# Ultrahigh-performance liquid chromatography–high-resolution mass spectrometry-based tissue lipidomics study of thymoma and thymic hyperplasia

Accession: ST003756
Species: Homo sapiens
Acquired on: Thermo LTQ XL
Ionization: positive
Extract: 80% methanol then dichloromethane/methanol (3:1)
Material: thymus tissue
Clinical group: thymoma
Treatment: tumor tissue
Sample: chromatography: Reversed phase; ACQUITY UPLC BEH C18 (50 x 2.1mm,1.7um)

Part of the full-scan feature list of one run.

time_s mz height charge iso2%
458 794.500 2.1e4 - -
458 794.714 2.1e4 - -
459 103.111 2.6e4 - -
459 786.612 2.4e4 - -
459 785.563 1.9e4 - -
459 768.692 1.5e4 - -
459 200.127 1.4e4 - -
460 794.639 6.7e4 - -
460 784.618 4.6e4 - -
460 794.560 3.8e4 - -
460 810.664 3.4e4 1 -
460 720.581 3.4e4 - -
460 784.638 2.3e4 - -
460 794.543 2.3e4 - -
460 784.541 1.9e4 - -
460 773.610 1.6e4 - -
461 810.639 7.0e4 - -
461 724.507 5.4e4 - -
461 794.662 3.6e4 - -
461 837.600 3.2e4 - -
461 708.557 1.5e4 1 -
461 208.653 1.2e4 - -
462 198.264 4.1e4 - -
462 200.122 3.3e4 - -
462 835.643 1.6e4 1 -
462 810.454 1.1e4 - -
463 724.466 3.3e4 1 -
463 724.584 3.2e4 - -
463 810.531 2.9e4 1 -
463 724.475 2.7e4 1 -
463 810.674 2.5e4 1 -
463 810.684 1.9e4 1 -
463 200.119 1.3e4 - -
464 724.483 4.1e4 1 -
464 724.593 2.8e4 - -
464 746.510 2.7e4 - -
464 429.374 2.0e4 - -
464 839.636 1.5e4 - -
464 625.487 1.1e4 - -
464 835.654 1.1e4 - -
465 724.498 1.1e5 1 -
465 810.567 8.4e4 1 -
465 782.592 2.6e4 - -
465 724.453 2.3e4 1 -
465 810.515 2.0e4 - -
465 728.539 1.8e4 - -
465 966.092 1.7e4 - -
465 724.641 1.7e4 - -
465 607.376 1.2e4 - -
465 725.499 2.9e4 - -
465 811.662 1.3e4 - -
465 763.548 1.3e4 - -
465 791.555 1.2e4 - -
465 632.526 1.1e4 - -
466 837.640 3.0e4 - -
466 783.594 2.1e4 - -
466 810.498 1.9e4 - -
466 810.697 1.0e4 - -
467 198.258 4.8e4 - -
467 796.633 2.3e4 - -
467 181.135 2.2e4 - -
467 200.129 1.6e4 - -
468 725.498 3.4e4 - -
468 800.606 2.7e4 - -
468 582.509 2.1e4 - -
468 810.714 1.8e4 - -
468 114.066 1.4e4 - -
468 722.562 1.2e4 - -
469 781.594 6.5e4 - -
469 810.482 1.8e4 - -
470 724.663 1.4e4 - -
470 113.107 1.4e4 - -
470 758.541 1.4e4 - -
470 845.623 1.2e4 - -
471 724.559 1.0e5 - -
471 658.541 9.8e4 1 -
471 810.579 9.4e4 - -
471 810.638 8.1e4 1 -
471 750.574 6.3e4 1 -
471 930.605 5.0e4 - -
471 834.640 4.7e4 - -
471 811.640 4.6e4 - -
471 794.574 4.1e4 - -
471 200.127 3.4e4 - -
471 835.582 2.9e4 - -
471 1047.799 1.6e4 - -
472 753.553 9.9e4 - -
472 724.505 9.2e4 - -
472 755.541 6.7e4 - -
472 724.571 6.0e4 - -
472 724.468 2.6e4 - -
472 429.383 2.1e4 - -
472 784.629 2.1e4 - -
472 840.496 1.8e4 - -
472 759.599 1.5e4 - -
472 618.309 1.3e4 - -
472 241.529 1.1e4 - -
473 706.515 1.9e4 - -
473 724.438 1.5e4 - -
473 790.571 1.5e4 - -
473 100.512 1.4e4 - -
474 750.611 1.9e4 - -
474 707.517 1.7e4 - -
474 750.477 1.6e4 - -
474 750.488 1.6e4 - -
474 430.408 1.4e4 - -
474 744.565 1.3e4 - -
474 315.466 1.1e4 - -
475 724.566 6.4e4 1 -
475 750.584 4.3e4 1 -
475 810.648 4.2e4 - -
475 725.569 2.9e4 - -
475 684.556 2.4e4 - -
475 724.630 2.3e4 - -
475 751.515 2.0e4 - -
475 836.578 1.8e4 - -
475 665.460 1.8e4 - -
475 836.661 1.6e4 - -
475 386.354 1.6e4 - -
475 724.404 1.3e4 - -
475 758.611 1.1e4 - -
475 382.332 1.0e4 - -
476 834.646 2.7e4 1 -
476 780.554 2.6e4 - -
476 724.599 2.3e4 - -
476 844.620 1.4e4 - -
476 747.514 1.3e4 - -
476 724.449 1.3e4 - -
476 607.380 1.3e4 - -
476 756.542 1.2e4 - -
476 807.609 1.2e4 - -
476 187.639 1.2e4 - -
476 811.556 1.2e4 - -
476 100.735 1.1e4 - -
476 627.496 1.1e4 - -
477 912.647 2.9e4 1 -
477 812.630 2.3e4 - -
477 719.607 1.9e4 - -
477 966.115 1.5e4 - -
477 733.535 1.2e4 - -
477 200.119 1.1e4 - -
478 724.493 5.5e4 - -
478 725.511 3.7e4 - -
478 608.524 3.5e4 1 -
478 1046.792 1.8e4 - -
478 724.649 1.3e4 - -
478 758.547 1.2e4 - -
479 429.405 7.6e4 - -
479 762.528 2.1e4 - -
479 730.539 1.3e4 - -
479 725.475 1.3e4 - -
479 576.476 1.3e4 - -
479 274.275 1.2e4 - -
479 187.127 1.1e4 - -
480 583.577 3.9e4 1 -
480 704.560 3.8e4 - -
480 1076.029 3.6e4 1 -
480 560.501 2.4e4 - -
480 747.599 1.9e4 - -
480 674.512 1.6e4 1 -
480 921.858 1.0e4 - -
481 750.510 4.4e4 - -
481 750.592 3.4e4 1 -
481 725.503 2.2e4 - -
481 241.531 1.2e4 - -
481 618.315 1.2e4 - -
481 782.605 3.6e4 - -
481 806.605 1.8e4 - -
481 750.498 1.2e4 - -
481 819.572 1.1e4 - -
482 538.540 2.5e4 - -
482 750.601 2.1e4 - -
482 705.564 2.0e4 - -
482 846.636 1.5e4 - -
482 198.340 1.1e4 - -
484 744.609 3.0e4 - -
484 772.524 3.0e4 1 -
484 495.223 1.4e4 - -
484 781.556 1.1e4 - -
485 734.496 7.9e4 1 -
485 770.588 2.4e4 - -
485 783.609 2.2e4 - -
485 736.888 1.8e4 - -
485 734.823 1.6e4 - -
485 734.311 1.3e4 - -
485 735.206 1.1e4 - -
486 734.439 4.4e4 1 -
486 735.476 3.3e4 - -
486 783.606 1.7e4 - -
486 734.940 1.6e4 - -
486 796.627 1.5e4 - -
486 734.998 1.4e4 - -
486 198.178 1.3e4 - -
487 756.551 5.1e4 1 -
487 732.561 4.3e4 - -
487 734.863 3.6e4 2 -
487 183.896 3.0e4 - -
487 183.770 2.1e4 - -
487 734.289 2.1e4 2 -
487 734.277 1.9e4 - -
